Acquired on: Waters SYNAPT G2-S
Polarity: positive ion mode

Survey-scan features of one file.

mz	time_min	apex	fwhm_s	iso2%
385.119	1.04	8.9e2	20	-
124.992	1.04	8.4e2	28	-
111.008	1.04	7.9e2	25	-
199.960	1.04	7.1e2	16	-
155.950	1.04	6.5e2	16	-
101.060	1.10	2.0e3	20	-
306.154	1.10	1.8e3	23	-
168.029	1.10	1.4e3	20	-
230.102	1.10	1.3e3	20	-
184.097	1.10	1.2e3	28	-
236.016	1.10	9.3e2	28	-
168.981	1.10	8.7e2	15	-
167.071	1.10	7.5e2	33	-
119.016	1.18	2.1e3	13	-
303.070	1.18	1.8e3	28	-
169.097	1.18	1.4e3	20	-
384.186	1.18	1.4e3	28	-
269.110	1.18	1.0e3	20	-
267.078	1.18	9.8e2	20	-
144.992	1.18	5.0e2	35	-
280.097	1.18	4.4e2	28	-
176.034	1.18	3.5e2	25	-
218.928	1.18	3.3e2	28	-
288.121	1.23	1.7e3	21	-
213.087	1.23	1.2e3	23	-
167.082	1.23	1.1e3	25	-
269.160	1.23	7.6e2	25	-
193.930	1.23	5.6e2	44	-
126.972	1.23	5.0e2	43	-
177.957	1.23	4.4e2	20	-
185.093	1.31	1.5e3	16	-
222.038	1.31	1.1e3	16	-
274.163	1.31	7.2e2	20	-
151.923	1.31	4.9e2	31	-
309.082	1.31	4.2e2	25	-
348.069	1.37	2.0e3	16	-
104.071	1.37	1.9e3	16	-
112.956	1.37	3.2e2	20	-
252.108	1.45	1.3e3	16	-
261.096	1.45	1.0e3	15	-
358.108	1.45	7.6e2	31	-
300.051	1.45	6.8e2	15	-
342.050	1.45	4.4e2	15	-
187.126	1.45	4.2e2	20	-
187.107	1.51	1.4e3	15	-
195.912	1.51	1.2e3	41	-
140.082	1.51	1.2e3	12	-
198.070	1.51	1.1e3	16	-
169.070	1.51	9.8e2	20	-
413.265	1.51	8.4e2	36	-
182.997	1.51	8.1e2	28	-
250.959	1.51	7.5e2	20	-
190.045	1.51	6.6e2	25	-
164.986	1.51	6.0e2	28	-
268.910	1.51	4.9e2	20	-
167.917	1.51	3.6e2	20	-
159.065	1.56	1.9e3	23	-
155.081	1.56	1.7e3	12	-
113.964	1.56	1.3e3	60	-
190.933	1.56	8.5e2	31	-
159.957	1.56	5.9e2	20	-
244.061	1.64	1.5e3	44	-
137.988	1.64	1.2e3	53	-
188.108	1.64	1.0e3	12	-
128.071	1.64	7.5e2	16	-
160.097	1.70	1.9e3	28	-
161.071	1.70	9.9e2	16	-
128.045	1.78	1.8e3	12	-
201.074	1.92	2.1e3	20	-
169.134	1.92	1.9e3	29	-
177.103	1.92	1.9e3	32	-
288.088	1.92	1.7e3	34	-
162.022	1.92	1.7e3	29	-
112.039	1.92	1.6e3	20	-
125.071	1.92	1.5e3	28	-
356.098	1.92	1.5e3	17	-
415.121	1.92	1.4e3	37	-
162.092	1.92	1.4e3	25	-
193.097	1.92	1.3e3	29	-
236.128	1.98	2.1e3	29	-
191.082	1.98	1.8e3	34	-
212.128	1.98	1.8e3	29	-
264.086	1.98	1.7e3	61	-
264.123	1.98	1.6e3	29	-
386.144	1.98	1.5e3	29	-
370.112	1.98	1.5e3	29	-
294.134	1.98	1.3e3	57	-
438.138	1.98	1.3e3	29	-
297.092	1.98	1.2e3	25	-
183.065	2.04	2.0e3	53	-
299.109	2.04	2.0e3	29	-
283.077	2.04	1.9e3	20	-
453.099	2.04	1.9e3	25	-
208.133	2.04	1.8e3	41	-
369.114	2.04	1.8e3	16	-
199.096	2.04	1.7e3	46	-
411.126	2.04	1.5e3	20	-
351.107	2.04	1.4e3	49	-
425.104	2.04	1.4e3	46	-
135.092	2.04	1.2e3	32	-
